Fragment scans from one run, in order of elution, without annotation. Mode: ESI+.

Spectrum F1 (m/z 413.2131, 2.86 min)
413.212 (100), 381.194 (13), 383.206 (10), 289.129 (5), 177.088 (5), 369.181 (5), 207.101 (4), 229.082 (4), 411.200 (4), 382.180 (3), 201.101 (3), 195.103 (3), 225.112 (3), 337.159 (3), 163.075 (2), 351.180 (2), 245.085 (2), 287.161 (2)

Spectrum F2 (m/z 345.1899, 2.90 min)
163.073 (100), 177.088 (47), 164.074 (11), 209.117 (7), 239.133 (6), 178.090 (5), 207.102 (4), 253.141 (3), 165.084 (3), 96.055 (2), 240.139 (2), 136.068 (2), 179.106 (2), 123.068 (2), 150.073 (1), 343.226 (1), 100.077 (1), 222.128 (1), 306.036 (1), 331.186 (1), 95.082 (1), 273.095 (1)

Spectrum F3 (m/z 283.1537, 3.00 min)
177.090 (100), 96.054 (13), 148.064 (11), 163.076 (8), 178.090 (7), 253.147 (6), 235.086 (6), 105.072 (6), 209.112 (6), 150.075 (5), 107.032 (4), 207.071 (4)

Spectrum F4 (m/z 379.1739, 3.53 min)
379.173 (100), 177.093 (9), 163.075 (6), 208.096 (6), 270.242 (5), 377.221 (5), 377.113 (4), 109.054 (4), 207.107 (4), 293.129 (4), 271.231 (4), 265.141 (4), 245.164 (4), 313.101 (3), 195.091 (3), 341.163 (3), 239.131 (3), 376.201 (3)

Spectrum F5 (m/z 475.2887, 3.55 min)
287.163 (100), 163.075 (64), 331.190 (58), 305.174 (41), 317.175 (32), 363.216 (28), 349.200 (23), 361.201 (22), 335.186 (19), 393.227 (16), 288.166 (15), 151.074 (13), 332.191 (12), 319.189 (11), 299.164 (10), 239.128 (9), 306.177 (9), 379.211 (8), 353.195 (8), 165.089 (7), 137.096 (7), 209.117 (7), 318.178 (7), 301.177 (6), 364.217 (6), 381.219 (6), 195.102 (5), 411.234 (5)

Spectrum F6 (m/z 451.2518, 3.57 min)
177.091 (100), 207.101 (26), 283.154 (10), 253.143 (9), 178.092 (6), 329.195 (4), 208.104 (4), 284.154 (2), 223.132 (2), 193.122 (2), 254.147 (1)

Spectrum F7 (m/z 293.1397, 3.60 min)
165.090 (100), 177.089 (70), 163.072 (28), 293.139 (23), 207.102 (14), 178.087 (12), 209.112 (10), 223.125 (9), 195.103 (7), 143.082 (7), 161.131 (6), 166.087 (6), 239.144 (6), 120.041 (5), 244.109 (5), 136.066 (5), 93.069 (5), 132.081 (5), 144.048 (5), 105.066 (4), 241.140 (4), 98.070 (4), 109.062 (4), 119.083 (4), 96.052 (4), 283.149 (4), 145.095 (3)

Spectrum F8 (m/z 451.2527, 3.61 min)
177.089 (100), 207.100 (41), 283.156 (28), 253.145 (23), 178.094 (8), 208.107 (5), 163.076 (5), 284.157 (5), 329.195 (5), 209.116 (4), 254.146 (4), 369.169 (4), 195.113 (3), 165.094 (3), 357.154 (3), 151.067 (3), 279.166 (2), 199.070 (2), 223.125 (2), 237.102 (2), 239.130 (2), 310.135 (2), 412.284 (2), 161.139 (2), 449.295 (2), 186.125 (2), 314.177 (2), 414.305 (2)

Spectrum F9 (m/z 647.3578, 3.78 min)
379.173 (100), 177.089 (42), 207.102 (28), 283.154 (24), 163.073 (20), 239.126 (13), 380.177 (11), 253.141 (10), 178.090 (4), 208.103 (4), 377.160 (3), 209.118 (3), 269.143 (3), 164.072 (3), 195.099 (2), 165.091 (2), 225.106 (2), 237.114 (2), 293.132 (2), 223.131 (2), 284.162 (2), 271.159 (2), 381.181 (1), 193.088 (1), 337.126 (1), 378.160 (1), 240.122 (1), 166.096 (1)

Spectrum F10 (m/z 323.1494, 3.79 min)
177.089 (100), 163.073 (81), 207.100 (44), 195.101 (33), 209.116 (31), 239.132 (28), 165.093 (13), 179.020 (9), 164.071 (9), 178.089 (9), 155.096 (8), 208.102 (8), 285.185 (8), 223.124 (7), 284.124 (7), 133.105 (5), 240.132 (5), 164.013 (5), 125.084 (4)

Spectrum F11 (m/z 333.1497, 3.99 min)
177.090 (100), 270.241 (84), 293.141 (37), 207.101 (30), 163.074 (28), 239.127 (28), 331.209 (21), 209.119 (20), 271.249 (19), 178.097 (15), 179.025 (13), 327.110 (13), 185.112 (10), 124.995 (10), 143.010 (8), 191.060 (7), 240.125 (7), 213.096 (6), 297.092 (6), 241.096 (6), 283.148 (6), 208.102 (5), 96.057 (5), 173.054 (5), 227.221 (5), 272.244 (5), 259.087 (5), 165.085 (5)

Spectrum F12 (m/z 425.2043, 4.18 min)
395.139 (100), 290.131 (80), 327.113 (77), 179.025 (65), 297.103 (53), 161.013 (51), 143.002 (32), 124.992 (28), 413.148 (26), 309.102 (26), 247.101 (24), 396.142 (23), 185.119 (20), 259.087 (20), 345.122 (17), 279.093 (17), 315.115 (13), 328.118 (13), 241.077 (13), 245.072 (11), 213.090 (11), 204.093 (9), 209.048 (9), 227.065 (8), 298.108 (7), 99.081 (7), 229.069 (7), 207.078 (7)

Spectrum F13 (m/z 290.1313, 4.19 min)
161.014 (100), 179.024 (97), 185.120 (87), 143.001 (40), 227.203 (37), 124.993 (29), 247.087 (20), 180.025 (19), 197.045 (14), 99.077 (14), 253.145 (13), 229.083 (9), 259.097 (9), 95.083 (8), 126.000 (8), 245.067 (8), 199.073 (8), 165.016 (7), 254.143 (7), 227.070 (7), 288.283 (7), 186.125 (6), 144.007 (6), 279.090 (6), 135.078 (6), 211.060 (6), 228.206 (6), 106.086 (5)

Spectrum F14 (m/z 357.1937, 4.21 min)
271.156 (100), 253.146 (68), 99.080 (29), 177.088 (19), 254.146 (13), 272.160 (11), 339.187 (11), 257.141 (9), 121.101 (9), 355.261 (8), 95.085 (7), 178.099 (7), 229.172 (7), 161.010 (6), 217.154 (6), 119.080 (6), 93.066 (5), 151.078 (5), 273.168 (5), 163.073 (5), 269.053 (5), 105.068 (5), 109.099 (5), 135.109 (5), 340.182 (5), 213.171 (4), 321.183 (4), 87.044 (4)

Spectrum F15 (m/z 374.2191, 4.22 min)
271.157 (100), 253.147 (87), 254.151 (31), 177.088 (21), 339.184 (21), 355.256 (11), 99.079 (11), 272.165 (9), 327.108 (8), 357.284 (8), 356.295 (8), 340.177 (8), 121.101 (7), 322.246 (7), 287.154 (6), 124.990 (6), 273.173 (6), 299.994 (6), 143.010 (6), 179.027 (5), 107.087 (5), 189.155 (5), 211.061 (5), 135.121 (5), 247.076 (5), 215.178 (5), 313.190 (5), 163.077 (5)

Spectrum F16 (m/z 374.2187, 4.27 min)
271.155 (100), 253.146 (76), 99.080 (23), 339.186 (21), 254.145 (15), 272.157 (15), 177.090 (8), 179.016 (8), 163.075 (7), 355.257 (6), 133.097 (5), 183.118 (5), 325.169 (5), 371.275 (4), 109.071 (4), 107.082 (4), 117.066 (4), 357.296 (4), 241.086 (4), 372.259 (4), 87.042 (3), 339.358 (3), 145.111 (3), 178.092 (3), 273.160 (3), 277.110 (3), 340.181 (3), 123.076 (3)

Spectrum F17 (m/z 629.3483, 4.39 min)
177.090 (100), 283.152 (53), 207.102 (42), 379.171 (35), 271.157 (20), 253.148 (14), 178.098 (9), 163.072 (9), 284.147 (6), 208.097 (6), 401.139 (6), 254.145 (6), 164.081 (6), 99.085 (5), 165.092 (5), 345.131 (5), 317.116 (4), 380.179 (4), 239.124 (4), 583.252 (4), 252.064 (4), 491.248 (4), 285.174 (4), 139.083 (3), 161.011 (3), 193.076 (3), 459.184 (3), 339.175 (3)

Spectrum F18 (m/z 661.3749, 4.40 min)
177.091 (100), 283.153 (75), 207.101 (67), 379.171 (27), 253.142 (20), 178.090 (15), 284.155 (13), 208.107 (9), 239.130 (6), 163.081 (6), 495.269 (5), 301.164 (4), 380.175 (4), 209.130 (3), 165.082 (3), 307.202 (3), 496.267 (3), 413.151 (3), 254.145 (3), 383.141 (3), 304.303 (2), 327.096 (2), 240.129 (2), 365.171 (2), 551.312 (2), 271.160 (2), 195.094 (2), 345.135 (2)

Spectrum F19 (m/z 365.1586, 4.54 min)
177.088 (100), 207.097 (78), 253.149 (42), 178.093 (24), 223.137 (23), 102.093 (12), 208.106 (12), 163.071 (12), 283.153 (12), 201.122 (10), 209.109 (10), 148.105 (8), 184.087 (8), 363.205 (8), 143.007 (7), 319.249 (7), 123.080 (6), 271.153 (6), 279.163 (5), 195.108 (5), 239.136 (5), 96.048 (5), 165.100 (5)

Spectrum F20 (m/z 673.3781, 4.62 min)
177.090 (100), 283.154 (62), 207.101 (60), 253.144 (14), 208.104 (10), 284.155 (9), 178.093 (9), 329.200 (7), 379.181 (4), 413.156 (3), 271.154 (3), 254.149 (3), 327.111 (2), 191.101 (2), 179.018 (2), 163.073 (2), 414.168 (2), 401.153 (1), 330.206 (1), 301.160 (1), 316.291 (1), 314.271 (1), 357.282 (1), 96.051 (1), 380.177 (1), 313.236 (1), 397.161 (1), 345.126 (1)

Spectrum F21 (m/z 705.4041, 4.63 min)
177.091 (100), 207.101 (67), 283.154 (53), 253.142 (9), 284.159 (9), 178.091 (7), 208.103 (7), 329.195 (6), 379.176 (2), 254.147 (1)

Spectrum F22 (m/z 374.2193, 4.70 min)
268.266 (100), 253.147 (73), 271.157 (61), 357.280 (29), 269.269 (25), 339.184 (14), 99.079 (11), 179.023 (9), 272.161 (8), 109.101 (8), 254.147 (7), 147.118 (6), 275.203 (5), 121.105 (5), 340.191 (5), 119.088 (5), 321.260 (5), 175.140 (5), 358.279 (4), 133.103 (4), 215.179 (4), 259.082 (4), 95.085 (4), 249.197 (4), 135.119 (4), 345.131 (4), 105.070 (4), 177.089 (4)

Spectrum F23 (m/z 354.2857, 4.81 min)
271.156 (100), 253.148 (95), 99.081 (35), 339.182 (7), 272.166 (6), 121.101 (5), 254.154 (5), 87.044 (4), 117.061 (4), 185.120 (4), 215.182 (4), 261.184 (3), 109.075 (3), 133.106 (3), 107.090 (3), 91.052 (3), 137.089 (2), 97.068 (2), 105.069 (2), 201.163 (2), 243.202 (2), 247.175 (2), 93.068 (2), 95.079 (2), 135.113 (2), 161.136 (2), 211.159 (2), 125.103 (2)

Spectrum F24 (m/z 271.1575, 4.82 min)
99.080 (100), 271.158 (38), 87.043 (31), 105.071 (13), 93.068 (12), 109.072 (10), 149.084 (9), 164.081 (7), 125.123 (7), 110.115 (7), 95.057 (6), 137.098 (6), 97.057 (6), 117.047 (6), 96.068 (6)

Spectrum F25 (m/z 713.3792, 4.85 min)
271.156 (100), 253.145 (71), 339.183 (22), 272.161 (13), 254.150 (13), 379.173 (10), 357.281 (7), 340.190 (6), 401.150 (4), 358.289 (4), 355.277 (4), 415.269 (4), 121.097 (4), 318.303 (4), 282.282 (3), 120.097 (3), 151.078 (3), 99.078 (3), 163.069 (3), 207.114 (3), 407.173 (3), 293.131 (2), 357.147 (2), 211.138 (2), 229.186 (2), 687.424 (2), 230.164 (2), 284.157 (2)

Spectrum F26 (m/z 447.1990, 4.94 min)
447.201 (100), 253.148 (11), 361.163 (7), 445.289 (4), 421.142 (4), 254.146 (3), 293.140 (3), 444.144 (3), 311.256 (3), 127.077 (3), 403.113 (3), 426.133 (3), 405.158 (2), 422.144 (2), 121.093 (2), 201.167 (2), 205.143 (2), 283.145 (2), 339.193 (2), 160.132 (2), 145.091 (2), 437.191 (2), 365.089 (1), 255.156 (1), 261.170 (1), 384.107 (1), 444.331 (1), 157.082 (1)

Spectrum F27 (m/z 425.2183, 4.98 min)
253.145 (100), 185.120 (35), 109.066 (26), 127.074 (18), 254.147 (15), 99.081 (8), 339.181 (6), 321.175 (3), 186.129 (3), 293.166 (3), 128.081 (3), 177.094 (3), 137.063 (2), 121.101 (2), 225.142 (2), 163.074 (2), 173.134 (2), 255.147 (2), 322.172 (1), 110.058 (1), 423.221 (1), 150.074 (1), 237.109 (1), 235.164 (1), 369.277 (1)

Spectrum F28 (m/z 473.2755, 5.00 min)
405.165 (100), 423.174 (41), 387.158 (20), 177.087 (20), 253.141 (20), 207.098 (18), 406.161 (17), 369.139 (15), 325.175 (9), 407.169 (9), 424.176 (9), 187.134 (8), 351.134 (8), 107.071 (8), 223.216 (8), 289.207 (8), 471.326 (7), 271.160 (7), 239.129 (7), 426.206 (7), 283.154 (6), 425.157 (6), 163.069 (6), 272.152 (6), 236.178 (6), 388.159 (6), 209.118 (6), 273.177 (6)

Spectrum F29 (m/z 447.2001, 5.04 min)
447.199 (100), 253.148 (13), 361.168 (8), 293.142 (7), 445.313 (5), 339.179 (4), 254.154 (3), 177.086 (3), 419.174 (3), 437.185 (2), 294.136 (2), 403.111 (2), 421.147 (2), 362.173 (2), 225.168 (2), 127.073 (2), 163.081 (1), 406.170 (1), 420.168 (1), 193.093 (1), 388.990 (1), 147.118 (1), 385.100 (1), 405.163 (1), 427.329 (1), 429.252 (1), 107.087 (1), 148.060 (1)

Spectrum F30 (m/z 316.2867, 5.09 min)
255.236 (100), 316.284 (12), 256.235 (11), 106.085 (11), 88.080 (8), 187.113 (6), 95.082 (5), 163.073 (4), 89.084 (4), 268.092 (3), 314.279 (3), 133.094 (3), 243.214 (3), 226.074 (2), 257.251 (2), 207.103 (2), 227.146 (2), 298.280 (2), 116.054 (2), 299.053 (2), 109.104 (2), 253.147 (2), 121.108 (2), 145.060 (2), 180.005 (2)

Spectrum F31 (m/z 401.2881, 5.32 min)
401.288 (100), 296.298 (95), 297.298 (17), 239.235 (3), 298.298 (2), 109.103 (2), 345.211 (1), 253.133 (1)

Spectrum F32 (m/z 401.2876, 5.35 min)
401.288 (100), 296.298 (13), 297.299 (2), 392.745 (1), 298.298 (1), 253.161 (1), 98.986 (1), 399.294 (1), 131.094 (1)

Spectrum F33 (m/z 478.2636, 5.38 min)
339.291 (100), 340.295 (17), 308.295 (14), 207.108 (4), 475.364 (4), 95.085 (4), 265.259 (3), 121.099 (3), 283.157 (3), 395.215 (3), 107.093 (3), 247.247 (2), 237.109 (2), 193.121 (2), 200.099 (2), 223.130 (2), 266.254 (2), 419.258 (2), 155.011 (2), 253.141 (2), 173.009 (2), 209.108 (2), 407.328 (2), 286.062 (2), 462.308 (2), 198.040 (2), 219.096 (2), 177.091 (2)

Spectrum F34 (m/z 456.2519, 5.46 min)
352.323 (100), 353.337 (30), 287.201 (30), 207.094 (26), 413.341 (23), 453.297 (21), 201.164 (20), 283.166 (18), 300.294 (18), 177.088 (16), 454.308 (16), 363.297 (15), 159.050 (15), 202.156 (14), 439.301 (14), 282.287 (14), 138.128 (13), 121.068 (13), 409.305 (13), 430.194 (13), 123.101 (13), 429.182 (13), 383.234 (12), 408.157 (12), 261.191 (11), 437.284 (11), 454.099 (11), 391.305 (11)

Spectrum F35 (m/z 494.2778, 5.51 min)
177.088 (100), 491.264 (96), 207.102 (92), 283.154 (60), 492.269 (45), 253.146 (34), 254.143 (18), 208.106 (17), 121.068 (16), 163.077 (12), 178.087 (11), 451.228 (11), 284.164 (10), 329.196 (10), 291.235 (10), 239.130 (9), 490.949 (9), 363.179 (8), 133.088 (8), 288.200 (8), 365.327 (8), 223.135 (8), 247.227 (7), 419.181 (6), 248.209 (6), 241.192 (6), 292.221 (6), 314.177 (6)

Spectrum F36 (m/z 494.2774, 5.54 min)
491.273 (100), 121.066 (66), 283.152 (43), 102.064 (40), 177.094 (40), 407.196 (39), 207.097 (32), 492.263 (32), 451.228 (31), 147.076 (31), 247.208 (31), 490.928 (30), 255.176 (24), 253.146 (24), 225.107 (21), 93.070 (20), 291.249 (17), 490.807 (17), 133.087 (17), 361.194 (17), 387.872 (17), 284.162 (16), 437.206 (16), 363.183 (15), 265.193 (14), 381.164 (14), 429.185 (13), 146.089 (13)

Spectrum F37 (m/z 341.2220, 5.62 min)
105.032 (100), 283.265 (33), 98.983 (17), 253.147 (16), 163.077 (14), 296.300 (14), 91.054 (13), 339.262 (11), 249.220 (11), 284.270 (11), 171.006 (8), 267.229 (8), 111.077 (7), 149.125 (7), 254.151 (7), 107.057 (7), 185.024 (6), 97.068 (6), 240.211 (6), 95.083 (6), 119.095 (6), 133.064 (5), 177.091 (5), 128.061 (5), 261.221 (5), 109.100 (4), 173.127 (4), 121.083 (4)

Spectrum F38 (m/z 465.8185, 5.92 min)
463.303 (100), 464.306 (41), 289.156 (9), 377.205 (5), 133.089 (5), 333.188 (4), 318.222 (3), 435.214 (3), 283.151 (3), 89.054 (3), 177.091 (3), 207.094 (3), 338.167 (2), 156.080 (2), 239.135 (2), 451.288 (2), 186.087 (2), 301.223 (2), 263.240 (2), 419.232 (2), 216.103 (2), 298.294 (2), 421.215 (2), 437.238 (2), 397.225 (2)

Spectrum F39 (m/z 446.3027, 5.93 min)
443.332 (100), 444.334 (39), 443.776 (8), 333.191 (4), 133.090 (4), 444.789 (3), 421.265 (2), 177.099 (2), 377.213 (2), 95.077 (1), 175.102 (1), 233.077 (1), 383.362 (1), 161.122 (1), 203.205 (1), 419.206 (1), 189.042 (1), 411.359 (1), 427.326 (1), 370.318 (1), 191.184 (1), 437.203 (1), 392.365 (1), 429.352 (1)

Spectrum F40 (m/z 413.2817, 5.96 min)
411.361 (100), 333.190 (28), 289.159 (17), 133.091 (16), 109.095 (12), 271.161 (12), 395.369 (11), 413.286 (11), 138.091 (11), 377.227 (10), 393.354 (9), 145.108 (9), 369.258 (8), 95.083 (8), 132.063 (8), 261.134 (8), 137.129 (7), 295.231 (7), 323.275 (7), 163.153 (7), 397.377 (7), 213.152 (7), 396.344 (7), 215.159 (7), 402.261 (7), 407.210 (7), 102.058 (6)

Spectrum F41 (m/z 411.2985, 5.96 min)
157.101 (100), 409.260 (100), 409.385 (85), 119.088 (79), 333.180 (76), 377.225 (72), 107.081 (71), 109.101 (70), 393.348 (70), 185.125 (66), 121.069 (63), 334.210 (63), 391.333 (60), 160.112 (52), 133.090 (51), 395.359 (51), 137.133 (48), 161.065 (48), 251.168 (45), 149.135 (44), 407.712 (44), 229.201 (43), 298.261 (43), 159.122 (41), 394.338 (41), 347.257 (40), 408.234 (40), 271.236 (38)

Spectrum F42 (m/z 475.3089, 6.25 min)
475.306 (100), 472.297 (4), 472.799 (3), 473.329 (2), 333.190 (1), 133.086 (1), 377.215 (1), 419.228 (1), 289.167 (1), 463.254 (1)

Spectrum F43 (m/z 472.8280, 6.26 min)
333.186 (100), 133.085 (98), 191.178 (90), 300.288 (86), 419.220 (74), 377.216 (72), 361.159 (66), 289.162 (57), 417.234 (54), 251.080 (53), 177.089 (52), 282.276 (52), 209.190 (50), 375.199 (49), 415.297 (49), 283.284 (45), 470.461 (45), 454.363 (44), 163.072 (43), 109.101 (40), 175.150 (40)

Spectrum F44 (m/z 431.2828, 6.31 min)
431.280 (100), 428.270 (20), 413.377 (18), 429.314 (16), 414.380 (11), 395.366 (10), 311.293 (9), 396.373 (8), 255.211 (7), 428.777 (6), 159.117 (6), 133.102 (5), 411.357 (4), 203.179 (4), 213.157 (4), 121.098 (3), 312.296 (3), 175.152 (3), 329.325 (3), 199.147 (3), 337.193 (3), 227.184 (3), 149.149 (3), 301.308 (3), 123.096 (3), 164.155 (2), 171.110 (2), 173.129 (2)

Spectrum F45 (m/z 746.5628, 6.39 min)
605.548 (100), 339.293 (77), 606.550 (67), 313.269 (54), 341.299 (38), 635.409 (36), 308.289 (35), 201.120 (30), 607.573 (30), 603.548 (28), 680.416 (27), 121.098 (26), 247.239 (25), 362.227 (25), 578.512 (24), 577.492 (18), 95.080 (16), 177.096 (16), 97.100 (15), 283.154 (15), 425.283 (14), 688.382 (14), 163.076 (14), 253.129 (14), 133.091 (12), 265.249 (12), 380.209 (12)

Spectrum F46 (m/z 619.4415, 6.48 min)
619.441 (100), 293.137 (4), 540.010 (3), 349.239 (2), 558.019 (2), 477.984 (1), 177.088 (1), 245.938 (1), 393.965 (1), 269.951 (1), 476.005 (1), 125.997 (1), 294.144 (1), 289.949 (1), 331.957 (1), 617.427 (1), 327.257 (1), 415.970 (1), 248.923 (1), 455.990 (1), 207.100 (1), 287.943 (1), 291.941 (1), 383.205 (1)

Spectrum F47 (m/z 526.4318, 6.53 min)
523.334 (100), 377.216 (80), 133.084 (69), 523.828 (63), 327.209 (56), 333.193 (54), 89.057 (45), 321.280 (42), 233.071 (33), 283.182 (32), 471.319 (32), 367.288 (29), 289.154 (27), 334.702 (27), 349.272 (25), 207.099 (23), 177.112 (21), 457.300 (21), 95.090 (21), 524.322 (21), 189.146 (20), 191.071 (19)

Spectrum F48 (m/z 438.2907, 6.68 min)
438.288 (100), 435.286 (7), 436.281 (6), 435.786 (4), 138.096 (4), 253.263 (3), 269.176 (2), 109.103 (2), 377.231 (2), 287.129 (2), 333.177 (2), 123.118 (2), 127.043 (2), 436.786 (2), 121.108 (2), 312.188 (2), 395.363 (1), 371.324 (1), 414.749 (1), 422.351 (1), 149.096 (1), 141.051 (1), 382.332 (1)

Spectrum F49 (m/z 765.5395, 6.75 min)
765.540 (100), 465.324 (1), 262.257 (1), 466.331 (1), 437.323 (1), 763.519 (1), 207.102 (1)

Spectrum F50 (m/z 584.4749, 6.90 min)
304.262 (100), 305.269 (18), 262.256 (14), 263.256 (10), 133.086 (8), 282.284 (8), 581.415 (7), 170.106 (7), 237.159 (7), 233.220 (6), 393.305 (6), 470.320 (6), 406.274 (6), 439.400 (6), 177.092 (6), 283.284 (6), 307.234 (6), 107.081 (6), 437.301 (5), 253.147 (5), 456.330 (5), 239.129 (5), 119.082 (4), 163.079 (4), 209.128 (4), 427.292 (4), 299.183 (4), 301.168 (4)

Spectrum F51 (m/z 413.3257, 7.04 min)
413.327 (100), 147.116 (11), 333.191 (9), 411.314 (9), 159.122 (9), 109.082 (9), 163.087 (8), 301.228 (8), 393.361 (8), 133.098 (7), 177.112 (7), 187.150 (7), 371.259 (6), 393.207 (6), 151.145 (6), 157.111 (6), 102.067 (5), 105.070 (5), 394.336 (5), 239.117 (4), 123.072 (4), 257.192 (4), 322.333 (4), 155.072 (4), 377.206 (4), 131.084 (4), 177.043 (4), 119.089 (4)

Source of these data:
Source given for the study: Actinomyces
Instrument: micrOTOF-Q II
Treatment: monoculture
Dataset: Marine Actinos including LomC and Lym standards
Keywords: marine actinomycetes, antibiotics, microbial coculture
